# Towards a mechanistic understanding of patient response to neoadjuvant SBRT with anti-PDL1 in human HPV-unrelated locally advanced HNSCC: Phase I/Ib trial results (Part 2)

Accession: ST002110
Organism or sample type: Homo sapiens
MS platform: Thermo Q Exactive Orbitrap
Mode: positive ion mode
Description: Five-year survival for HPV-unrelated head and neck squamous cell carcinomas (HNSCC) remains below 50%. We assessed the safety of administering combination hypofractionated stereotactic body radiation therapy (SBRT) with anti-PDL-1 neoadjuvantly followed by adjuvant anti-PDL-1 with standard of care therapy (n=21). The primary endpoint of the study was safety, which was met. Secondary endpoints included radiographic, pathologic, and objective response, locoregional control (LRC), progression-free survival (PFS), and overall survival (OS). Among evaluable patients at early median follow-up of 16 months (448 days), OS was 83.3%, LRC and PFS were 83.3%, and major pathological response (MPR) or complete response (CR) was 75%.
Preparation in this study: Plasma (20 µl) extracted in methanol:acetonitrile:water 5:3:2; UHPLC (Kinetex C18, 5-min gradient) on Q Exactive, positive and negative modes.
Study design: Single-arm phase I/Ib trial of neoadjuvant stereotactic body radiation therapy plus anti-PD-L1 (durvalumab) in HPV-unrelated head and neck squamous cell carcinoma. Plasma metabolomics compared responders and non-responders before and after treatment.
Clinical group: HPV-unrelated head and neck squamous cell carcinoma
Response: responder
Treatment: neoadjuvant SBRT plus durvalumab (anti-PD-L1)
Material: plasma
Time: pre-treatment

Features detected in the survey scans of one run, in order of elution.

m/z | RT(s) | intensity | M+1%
734.975 | 38 | 1.1e5 | -
149.017 | 38 | 1.0e5 | -
268.961 | 38 | 9.4e4 | -
546.892 | 38 | 7.8e4 | -
812.830 | 38 | 3.1e5 | -
835.829 | 38 | 3.1e5 | -
771.352 | 38 | 3.0e5 | -
395.038 | 38 | 3.0e5 | -
531.013 | 38 | 2.6e5 | -
669.371 | 38 | 2.5e5 | -
313.035 | 38 | 2.3e5 | -
336.015 | 38 | 1.8e5 | -
82.026 | 38 | 1.3e5 | -
644.831 | 38 | 9.4e4 | -
474.939 | 38 | 8.5e4 | -
449.010 | 38 | 8.0e4 | -
786.824 | 38 | 4.2e5 | -
703.364 | 38 | 4.1e5 | -
642.863 | 38 | 3.7e5 | -
940.820 | 38 | 3.6e5 | -
710.849 | 38 | 3.5e5 | -
854.811 | 38 | 3.3e5 | -
778.837 | 38 | 3.1e5 | -
635.377 | 38 | 3.0e5 | -
676.856 | 38 | 3.0e5 | -
805.346 | 38 | 2.5e5 | -
205.092 | 38 | 2.3e5 | -
155.079 | 38 | 2.3e5 | -
846.824 | 38 | 2.1e5 | -
183.110 | 38 | 2.1e5 | -
601.383 | 38 | 1.9e5 | -
608.869 | 38 | 1.8e5 | -
922.799 | 38 | 1.6e5 | -
599.000 | 38 | 1.6e5 | -
268.028 | 38 | 1.3e5 | -
532.894 | 38 | 1.2e5 | -
404.002 | 38 | 1.1e5 | -
245.048 | 38 | 9.9e4 | -
471.989 | 38 | 9.4e4 | -
539.977 | 38 | 7.7e4 | -
